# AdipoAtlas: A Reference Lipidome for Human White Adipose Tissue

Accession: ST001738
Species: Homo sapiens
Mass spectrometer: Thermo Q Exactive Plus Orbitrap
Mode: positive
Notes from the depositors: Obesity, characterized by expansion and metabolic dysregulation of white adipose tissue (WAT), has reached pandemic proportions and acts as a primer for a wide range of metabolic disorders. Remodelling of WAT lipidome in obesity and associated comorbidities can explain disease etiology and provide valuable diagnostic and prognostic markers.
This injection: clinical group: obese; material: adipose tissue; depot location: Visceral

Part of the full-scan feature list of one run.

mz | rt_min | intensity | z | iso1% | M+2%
698.512 | 4.25 | 1.4e6 | 1 | 49 | -
306.279 | 4.25 | 9.7e5 | 1 | 18 | -
716.559 | 4.25 | 9.1e5 | 1 | 61 | -
340.394 | 4.25 | 4.9e5 | 1 | 19 | -
268.275 | 4.25 | 3.9e5 | - | - | -
758.607 | 4.25 | 2.8e5 | 1 | 60 | -
344.238 | 4.25 | 2.8e5 | - | - | -
782.607 | 4.25 | 2.7e5 | 1 | 58 | -
738.474 | 4.25 | 2.6e5 | 1 | 56 | -
332.237 | 4.25 | 2.2e5 | - | - | -
158.978 | 4.26 | 9.2e5 | - | - | -
772.587 | 4.26 | 4.6e5 | 1 | 62 | -
754.016 | 4.26 | 2.8e5 | 2 | 80 | -
161.968 | 4.27 | 1.1e6 | - | - | -
653.929 | 4.27 | 9.5e5 | - | - | -
369.741 | 4.27 | 2.9e5 | - | - | -
620.090 | 4.27 | 2.5e5 | - | - | -
193.071 | 4.27 | 2.0e5 | - | - | -
219.018 | 4.27 | 4.3e5 | - | - | -
210.097 | 4.27 | 2.8e5 | - | - | -
198.997 | 4.27 | 2.7e5 | - | - | -
332.308 | 4.27 | 2.0e5 | - | - | -
153.114 | 4.28 | 5.4e5 | - | - | -
312.363 | 4.29 | 1.3e6 | 1 | 25 | -
688.528 | 4.29 | 3.9e5 | - | - | -
703.472 | 4.29 | 2.7e5 | - | - | -
743.023 | 4.29 | 2.1e5 | - | - | -
674.512 | 4.30 | 2.6e6 | 1 | 44 | 6
369.384 | 4.30 | 8.1e5 | 1 | 23 | -
654.430 | 4.30 | 4.7e5 | 2 | 39 | -
370.749 | 4.30 | 2.5e5 | - | - | -
199.006 | 4.30 | 2.5e5 | - | - | -
344.212 | 4.30 | 2.3e5 | - | - | -
354.222 | 4.30 | 2.0e5 | - | - | -
733.559 | 4.31 | 2.5e5 | - | - | -
742.016 | 4.31 | 2.0e5 | - | - | -
754.443 | 4.31 | 1.9e5 | - | - | -
605.549 | 4.32 | 2.2e5 | - | - | -
391.754 | 4.33 | 3.1e5 | 2 | 63 | -
730.540 | 4.33 | 2.9e5 | 1 | 49 | -
342.373 | 4.33 | 2.9e5 | - | - | -
782.500 | 4.33 | 2.3e5 | - | - | -
336.290 | 4.33 | 2.3e6 | 1 | 19 | -
304.300 | 4.33 | 1.1e6 | 1 | 25 | -
714.507 | 4.33 | 6.8e5 | - | - | -
676.529 | 4.33 | 6.7e5 | 1 | 44 | -
732.555 | 4.33 | 4.5e5 | - | - | -
200.237 | 4.33 | 3.3e5 | - | - | -
703.973 | 4.33 | 2.3e5 | - | - | -
774.602 | 4.34 | 2.9e5 | - | - | -
392.762 | 4.34 | 2.3e5 | - | - | -
174.185 | 4.35 | 4.2e5 | - | - | -
201.006 | 4.35 | 2.4e5 | - | - | -
214.084 | 4.36 | 4.0e5 | - | - | -
711.567 | 4.37 | 1.8e6 | 1 | 48 | 11
270.316 | 4.37 | 3.0e5 | - | - | -
704.524 | 4.37 | 2.2e5 | - | - | -
653.427 | 4.38 | 1.4e6 | - | - | -
202.000 | 4.38 | 1.2e6 | - | - | -
691.511 | 4.38 | 7.5e5 | - | - | -
281.295 | 4.38 | 4.2e5 | - | - | -
705.564 | 4.38 | 3.1e5 | - | - | -
715.511 | 4.38 | 2.8e5 | - | - | -
681.997 | 4.38 | 2.4e5 | - | - | -
216.196 | 4.38 | 2.2e5 | - | - | -
716.480 | 4.38 | 2.0e5 | - | - | -
688.492 | 4.38 | 1.9e5 | - | - | -
756.484 | 4.38 | 1.9e5 | - | - | -
690.507 | 4.40 | 1.8e6 | - | - | -
282.155 | 4.40 | 7.5e5 | - | - | -
199.006 | 4.40 | 2.7e5 | - | - | -
214.085 | 4.41 | 5.5e5 | - | - | -
704.561 | 4.41 | 4.4e5 | - | - | -
287.110 | 4.41 | 3.5e5 | - | - | -
681.495 | 4.41 | 2.7e5 | - | - | -
341.353 | 4.41 | 2.3e5 | - | - | -
198.997 | 4.43 | 2.4e5 | - | - | -
302.196 | 4.44 | 7.4e5 | 1 | 19 | -
256.300 | 4.44 | 3.4e5 | - | - | -
634.431 | 4.44 | 1.9e5 | - | - | -
689.456 | 4.45 | 6.6e5 | 2 | 70 | -
692.524 | 4.45 | 4.4e5 | 1 | 38 | -
378.746 | 4.45 | 3.2e5 | - | - | -
596.437 | 4.45 | 2.5e5 | - | - | -
201.002 | 4.45 | 2.4e5 | - | - | -
365.244 | 4.45 | 2.0e5 | - | - | -
311.156 | 4.46 | 1.1e6 | 1 | 21 | -
411.234 | 4.46 | 9.9e5 | 1 | 26 | -
240.028 | 4.46 | 2.1e5 | - | - | -
242.284 | 4.46 | 2.1e5 | - | - | -
198.997 | 4.46 | 2.9e5 | - | - | -
229.191 | 4.47 | 7.4e5 | 1 | 12 | -
471.267 | 4.47 | 6.7e5 | - | - | -
690.459 | 4.47 | 2.7e5 | - | - | -
253.264 | 4.48 | 8.8e5 | 1 | 21 | -
493.249 | 4.48 | 4.8e5 | 1 | 18 | -
158.978 | 4.49 | 1.1e6 | - | - | -
214.095 | 4.49 | 4.0e5 | - | - | -
178.109 | 4.50 | 2.9e5 | - | - | -
205.086 | 4.50 | 2.0e5 | - | - | -
725.986 | 4.51 | 2.1e5 | - | - | -
568.406 | 4.53 | 4.5e5 | - | - | -
312.326 | 4.53 | 3.6e5 | 1 | 23 | -
676.945 | 4.53 | 2.2e5 | - | - | -
741.468 | 4.53 | 2.1e5 | - | - | -
412.746 | 4.53 | 3.8e5 | - | - | -
205.039 | 4.54 | 3.3e5 | - | - | -
421.761 | 4.55 | 2.2e6 | 2 | 27 | -
219.175 | 4.55 | 4.4e5 | - | - | -
459.370 | 4.55 | 3.2e5 | - | - | -
400.379 | 4.56 | 8.5e5 | 1 | 28 | -
218.010 | 4.56 | 4.4e5 | - | - | -
824.485 | 4.56 | 3.7e5 | - | - | -
381.727 | 4.56 | 3.1e5 | - | - | -
353.353 | 4.56 | 3.1e5 | - | - | -
487.644 | 4.56 | 2.4e5 | - | - | -
214.085 | 4.57 | 4.4e5 | - | - | -
423.737 | 4.57 | 3.5e5 | 2 | 39 | -
313.322 | 4.57 | 3.5e5 | - | - | -
151.098 | 4.58 | 7.6e5 | - | - | -
214.096 | 4.58 | 3.8e5 | - | - | -
370.736 | 4.59 | 8.2e5 | 2 | 36 | -
405.214 | 4.59 | 1.5e6 | 1 | 26 | -
675.942 | 4.59 | 1.2e6 | - | - | -
740.464 | 4.59 | 6.5e5 | - | - | -
157.170 | 4.59 | 2.1e5 | - | - | -
386.239 | 4.60 | 2.3e5 | - | - | -
403.198 | 4.61 | 2.3e5 | - | - | -
510.302 | 4.61 | 2.2e5 | - | - | -
201.002 | 4.62 | 2.6e5 | - | - | -
238.217 | 4.62 | 2.4e5 | - | - | -
304.981 | 4.62 | 2.1e5 | - | - | -
153.114 | 4.64 | 8.7e5 | - | - | -
151.098 | 4.64 | 8.4e5 | - | - | -
165.114 | 4.64 | 5.0e5 | - | - | -
192.125 | 4.64 | 4.1e5 | - | - | -
190.109 | 4.64 | 3.7e5 | - | - | -
176.093 | 4.64 | 3.4e5 | - | - | -
167.129 | 4.64 | 2.2e5 | - | - | -
167.093 | 4.64 | 2.0e5 | - | - | -
545.330 | 4.65 | 3.8e5 | 1 | 28 | -
725.485 | 4.65 | 2.7e5 | - | - | -
204.196 | 4.65 | 1.8e6 | 1 | 13 | -
675.440 | 4.65 | 1.7e6 | 1 | 33 | -
540.375 | 4.65 | 1.5e6 | 1 | 29 | 6
182.032 | 4.65 | 8.4e5 | - | - | -
372.348 | 4.65 | 7.8e5 | 1 | 27 | -
325.322 | 4.65 | 3.4e5 | 1 | 21 | -
377.233 | 4.66 | 6.4e5 | 2 | 36 | -
205.048 | 4.66 | 2.3e5 | - | - | -
214.084 | 4.67 | 4.9e5 | - | - | -
200.237 | 4.68 | 3.7e5 | - | - | -
163.098 | 4.69 | 7.7e5 | - | - | -
367.275 | 4.69 | 2.5e5 | - | - | -
252.046 | 4.71 | 2.0e5 | - | - | -
161.968 | 4.72 | 1.4e6 | - | - | -
430.389 | 4.72 | 1.0e6 | 1 | 26 | -
199.006 | 4.72 | 2.9e5 | - | - | -
151.098 | 4.72 | 7.8e5 | - | - | -
153.114 | 4.72 | 6.4e5 | - | - | -
178.109 | 4.72 | 3.6e5 | - | - | -
703.508 | 4.73 | 2.7e5 | 2 | 59 | -
711.469 | 4.74 | 6.3e5 | 1 | 35 | -
185.059 | 4.74 | 5.1e5 | - | - | -
428.374 | 4.74 | 4.1e5 | - | - | -
285.290 | 4.75 | 1.1e6 | 1 | 16 | -
320.958 | 4.75 | 1.0e6 | - | - | -
207.186 | 4.75 | 6.3e5 | 1 | 17 | -
205.086 | 4.75 | 2.1e5 | - | - | -
487.979 | 4.78 | 2.5e5 | - | - | -
191.980 | 4.78 | 3.0e5 | - | - | -
193.986 | 4.79 | 1.5e6 | - | - | -
402.358 | 4.79 | 1.3e6 | 1 | 25 | -
697.955 | 4.79 | 1.1e6 | 1 | 18 | -
162.969 | 4.80 | 1.3e6 | - | - | -
163.969 | 4.80 | 3.6e5 | - | - | -
699.931 | 4.80 | 2.0e5 | 1 | 45 | -
205.994 | 4.81 | 4.9e5 | - | - | -
203.996 | 4.82 | 1.0e6 | - | - | -
184.063 | 4.82 | 5.3e5 | - | - | -
185.022 | 4.82 | 3.0e5 | - | - | -
316.962 | 4.82 | 2.8e5 | - | - | -
240.066 | 4.82 | 2.4e5 | - | - | -
283.213 | 4.83 | 1.3e6 | 1 | 13 | -
698.457 | 4.83 | 5.6e5 | 1 | 20 | -
711.971 | 4.83 | 4.7e5 | - | - | -
198.997 | 4.83 | 3.5e5 | - | - | -
175.001 | 4.83 | 2.4e5 | - | - | -
203.971 | 4.83 | 1.9e5 | - | - | -
274.937 | 4.84 | 2.3e5 | - | - | -
201.072 | 4.85 | 2.0e6 | - | - | -
176.983 | 4.85 | 1.0e6 | - | - | -
162.006 | 4.85 | 4.0e5 | - | - | -
210.029 | 4.85 | 3.7e5 | - | - | -
204.994 | 4.85 | 6.1e5 | - | - | -
322.957 | 4.85 | 4.6e5 | - | - | -
276.196 | 4.85 | 2.1e5 | - | - | -
760.506 | 4.85 | 1.9e5 | 1 | 44 | -
218.010 | 4.87 | 4.4e5 | - | - | -
333.975 | 4.87 | 2.1e5 | - | - | -
282.191 | 4.88 | 2.7e5 | - | - | -
314.342 | 4.88 | 2.2e5 | - | - | -
408.754 | 4.88 | 2.0e5 | - | - | -
179.978 | 4.89 | 4.1e5 | - | - | -
158.978 | 4.91 | 1.0e6 | - | - | -
214.085 | 4.91 | 4.8e5 | - | - | -
177.981 | 4.91 | 2.5e6 | - | - | -
153.114 | 4.91 | 9.9e5 | - | - | -
151.098 | 4.91 | 9.1e5 | - | - | -
165.114 | 4.91 | 6.1e5 | - | - | -
178.109 | 4.91 | 5.1e5 | - | - | -
163.098 | 4.91 | 4.8e5 | - | - | -
160.971 | 4.91 | 4.8e5 | - | - | -
167.129 | 4.91 | 2.9e5 | - | - | -
177.114 | 4.91 | 2.4e5 | - | - | -
193.005 | 4.91 | 2.4e5 | - | - | -
204.124 | 4.91 | 2.1e5 | - | - | -
279.932 | 4.92 | 3.2e5 | - | - | -
408.252 | 4.94 | 4.4e5 | - | - | -
612.432 | 4.95 | 3.6e5 | - | - | -
164.967 | 4.96 | 6.3e5 | - | - | -
232.120 | 4.96 | 3.9e5 | - | - | -
192.125 | 4.97 | 3.7e5 | - | - | -
203.070 | 4.97 | 3.7e5 | - | - | -
299.941 | 4.97 | 2.3e5 | - | - | -
217.050 | 4.97 | 2.1e6 | - | - | -
165.966 | 4.97 | 2.7e5 | - | - | -
214.085 | 4.98 | 4.9e5 | - | - | -
212.016 | 4.99 | 2.4e5 | - | - | -
167.964 | 4.99 | 2.0e5 | - | - | -
317.960 | 5.00 | 3.2e5 | - | - | -
323.040 | 5.00 | 2.4e5 | - | - | -
202.994 | 5.01 | 2.4e6 | - | - | -
697.454 | 5.01 | 1.8e6 | - | - | -
297.991 | 5.01 | 9.1e5 | - | - | -
201.997 | 5.01 | 7.6e5 | 1 | 20 | -
455.260 | 5.01 | 7.4e5 | 1 | 24 | -
235.013 | 5.01 | 6.3e5 | - | - | -
184.003 | 5.01 | 4.7e5 | - | - | -
214.095 | 5.01 | 3.7e5 | - | - | -
201.002 | 5.01 | 2.8e5 | - | - | -
537.275 | 5.01 | 2.7e5 | - | - | -
222.055 | 5.01 | 2.6e5 | - | - | -
734.485 | 5.01 | 2.6e5 | - | - | -
339.018 | 5.01 | 2.3e5 | - | - | -
748.000 | 5.01 | 2.2e5 | 2 | 47 | -
443.775 | 5.02 | 1.8e6 | 1 | 7 | -
166.052 | 5.02 | 5.6e5 | - | - | -
515.293 | 5.02 | 3.9e5 | - | - | -
362.248 | 5.02 | 3.8e5 | - | - | -
403.740 | 5.02 | 3.4e5 | 2 | 36 | -
784.490 | 5.02 | 2.8e5 | 1 | 45 | -
176.023 | 5.03 | 2.7e6 | - | - | -
392.749 | 5.03 | 3.6e5 | - | - | -
202.014 | 5.04 | 4.9e5 | - | - | -
174.957 | 5.04 | 3.7e5 | - | - | -
198.997 | 5.04 | 3.3e5 | - | - | -
359.229 | 5.04 | 2.5e5 | - | - | -
434.760 | 5.04 | 2.2e5 | - | - | -
300.024 | 5.05 | 4.3e5 | - | - | -
198.997 | 5.05 | 2.8e5 | - | - | -
490.027 | 5.05 | 2.3e5 | 3 | 44 | -
747.498 | 5.05 | 2.2e5 | - | - | -
361.245 | 5.06 | 1.9e6 | - | - | -
302.196 | 5.06 | 7.7e5 | 1 | 17 | -
228.069 | 5.07 | 5.7e5 | - | - | -
200.043 | 5.07 | 5.3e5 | - | - | -
444.276 | 5.07 | 4.6e5 | - | - | -
445.751 | 5.07 | 3.1e5 | 2 | 45 | -
163.967 | 5.07 | 3.1e5 | - | - | -
173.140 | 5.07 | 2.9e5 | - | - | -
155.154 | 5.08 | 9.1e5 | 1 | 13 | -
201.976 | 5.09 | 4.4e5 | - | - | -
720.971 | 5.09 | 2.2e5 | - | - | -
725.520 | 5.10 | 2.2e5 | 2 | 82 | -
589.356 | 5.10 | 2.1e5 | - | - | -
584.401 | 5.10 | 9.8e5 | 1 | 29 | -
315.964 | 5.11 | 7.7e5 | - | - | -
733.482 | 5.11 | 6.7e5 | - | - | -
153.114 | 5.12 | 8.4e5 | - | - | -
165.114 | 5.12 | 5.0e5 | - | - | -
163.098 | 5.12 | 4.6e5 | - | - | -
316.002 | 5.13 | 4.1e5 | - | - | -
720.470 | 5.14 | 5.3e5 | - | - | -
733.984 | 5.14 | 4.6e5 | 1 | 17 | -
502.319 | 5.14 | 2.9e5 | 3 | 72 | -
297.942 | 5.15 | 4.6e5 | - | - | -
217.089 | 5.15 | 3.9e5 | - | - | -
218.010 | 5.16 | 4.0e5 | - | - | -
160.987 | 5.16 | 3.5e5 | - | - | -
183.062 | 5.17 | 2.6e6 | - | - | -
399.247 | 5.17 | 7.3e5 | 2 | 38 | -
282.014 | 5.17 | 4.3e5 | - | - | -
214.095 | 5.17 | 4.0e5 | - | - | -
314.342 | 5.17 | 2.1e5 | - | - | -
333.214 | 5.17 | 1.4e6 | 1 | 19 | -
199.006 | 5.17 | 2.8e5 | - | - | -
256.965 | 5.18 | 6.1e5 | - | - | -
193.002 | 5.18 | 2.7e5 | - | - | -
151.098 | 5.19 | 5.0e5 | - | - | -
214.085 | 5.19 | 5.0e5 | - | - | -
274.975 | 5.19 | 4.9e5 | - | - | -
160.023 | 5.19 | 2.3e5 | - | - | -
217.050 | 5.20 | 2.1e6 | - | - | -
193.986 | 5.20 | 1.4e6 | - | - | -
202.073 | 5.20 | 3.1e5 | - | - | -
199.189 | 5.21 | 9.5e5 | - | - | -
769.511 | 5.22 | 2.3e5 | - | - | -
487.401 | 5.23 | 2.1e6 | 1 | 35 | 5
219.175 | 5.23 | 8.3e5 | 1 | 19 | -
356.991 | 5.23 | 2.3e5 | - | - | -
719.968 | 5.24 | 1.2e6 | - | - | -
269.234 | 5.24 | 6.7e5 | 1 | 17 | -
198.997 | 5.26 | 3.3e5 | - | - | -
170.081 | 5.26 | 2.9e5 | - | - | -
353.085 | 5.27 | 2.7e5 | - | - | -
689.456 | 5.27 | 2.4e5 | - | - | -
201.002 | 5.27 | 2.3e5 | - | - | -
218.975 | 5.28 | 2.3e5 | - | - | -
364.197 | 5.29 | 4.5e5 | - | - | -
369.152 | 5.29 | 2.9e5 | - | - | -
721.944 | 5.31 | 2.0e5 | 2 | 68 | -
421.752 | 5.32 | 2.2e5 | - | - | -
177.981 | 5.33 | 2.2e6 | - | - | -
214.084 | 5.33 | 5.4e5 | - | - | -
214.095 | 5.34 | 4.1e5 | - | - | -
215.087 | 5.34 | 2.7e5 | - | - | -
183.062 | 5.36 | 2.6e6 | - | - | -
430.265 | 5.36 | 6.5e5 | - | - | -
200.023 | 5.36 | 5.1e5 | - | - | -
198.997 | 5.36 | 2.3e5 | - | - | -
198.998 | 5.36 | 2.3e5 | - | - | -
770.013 | 5.36 | 2.2e5 | - | - | -
153.114 | 5.36 | 4.5e5 | - | - | -
178.109 | 5.36 | 2.0e5 | - | - | -
236.986 | 5.39 | 2.3e5 | - | - | -
165.114 | 5.41 | 3.4e5 | - | - | -
297.229 | 5.41 | 3.2e5 | - | - | -
504.702 | 5.41 | 2.2e5 | 3 | 59 | -
321.290 | 5.42 | 4.2e5 | 1 | 27 | -
199.006 | 5.43 | 2.3e5 | - | - | -
298.150 | 5.44 | 2.8e5 | - | - | -
425.753 | 5.44 | 2.4e5 | 2 | 39 | -
504.368 | 5.44 | 2.4e5 | - | - | -
423.275 | 5.45 | 2.5e6 | 2 | 46 | -
217.012 | 5.46 | 2.8e5 | - | - | -
516.995 | 5.46 | 2.1e5 | - | - | -
214.085 | 5.47 | 5.3e5 | - | - | -
430.767 | 5.47 | 3.0e5 | - | - | -
198.997 | 5.47 | 2.4e5 | - | - | -
499.287 | 5.48 | 4.3e5 | 1 | 25 | -
292.948 | 5.48 | 2.5e5 | - | - | -
719.467 | 5.49 | 1.5e6 | - | - | -
628.427 | 5.49 | 4.5e5 | 1 | 36 | -
467.764 | 5.49 | 2.8e5 | - | - | -
517.329 | 5.49 | 2.1e5 | 3 | 58 | -
452.780 | 5.50 | 3.6e5 | - | - | -
559.319 | 5.50 | 2.1e5 | - | - | -
214.095 | 5.51 | 4.4e5 | - | - | -
427.390 | 5.55 | 7.8e5 | 1 | 33 | -
425.374 | 5.56 | 2.7e5 | 1 | 24 | -
500.331 | 5.57 | 2.1e5 | - | - | -
443.765 | 5.58 | 2.1e5 | 2 | 44 | -
199.006 | 5.59 | 2.2e5 | - | - | -
421.260 | 5.60 | 4.5e5 | 2 | 33 | -
755.997 | 5.61 | 3.9e5 | - | - | -
159.031 | 5.61 | 3.3e5 | - | - | -
271.275 | 5.62 | 2.3e5 | - | - | -
178.134 | 5.63 | 1.2e6 | 1 | 14 | 8
176.023 | 5.64 | 2.4e6 | - | - | -
194.118 | 5.64 | 2.0e5 | - | - | -
151.098 | 5.65 | 6.5e5 | - | - | -
153.114 | 5.65 | 6.2e5 | - | - | -
214.095 | 5.65 | 3.7e5 | - | - | -
165.114 | 5.65 | 3.0e5 | - | - | -
239.106 | 5.66 | 2.4e6 | - | - | -
188.071 | 5.66 | 2.9e5 | - | - | -
156.981 | 5.66 | 2.3e5 | - | - | -
488.312 | 5.67 | 3.1e5 | - | - | -
269.126 | 5.67 | 2.4e5 | - | - | -
261.088 | 5.67 | 2.4e5 | - | - | -
756.499 | 5.67 | 2.1e5 | - | - | -
324.207 | 5.68 | 3.0e5 | - | - | -
240.110 | 5.68 | 2.1e5 | - | - | -
399.359 | 5.69 | 1.4e6 | 1 | 21 | -
170.129 | 5.69 | 5.4e5 | - | - | -
486.296 | 5.69 | 3.2e5 | - | - | -
421.341 | 5.69 | 2.1e5 | - | - | -
741.480 | 5.73 | 1.3e6 | 2 | 77 | -
460.280 | 5.73 | 5.3e5 | - | - | -
452.314 | 5.73 | 5.0e5 | - | - | -
755.495 | 5.73 | 4.9e5 | - | - | -
661.529 | 5.73 | 4.0e5 | 1 | 37 | -
298.150 | 5.74 | 5.7e5 | - | - | -
214.086 | 5.74 | 4.3e5 | - | - | -
303.105 | 5.74 | 4.0e5 | - | - | -
151.098 | 5.74 | 2.7e5 | - | - | -
198.997 | 5.74 | 2.3e5 | - | - | -
519.043 | 5.76 | 3.0e5 | 3 | 98 | -
214.085 | 5.80 | 5.7e5 | - | - | -
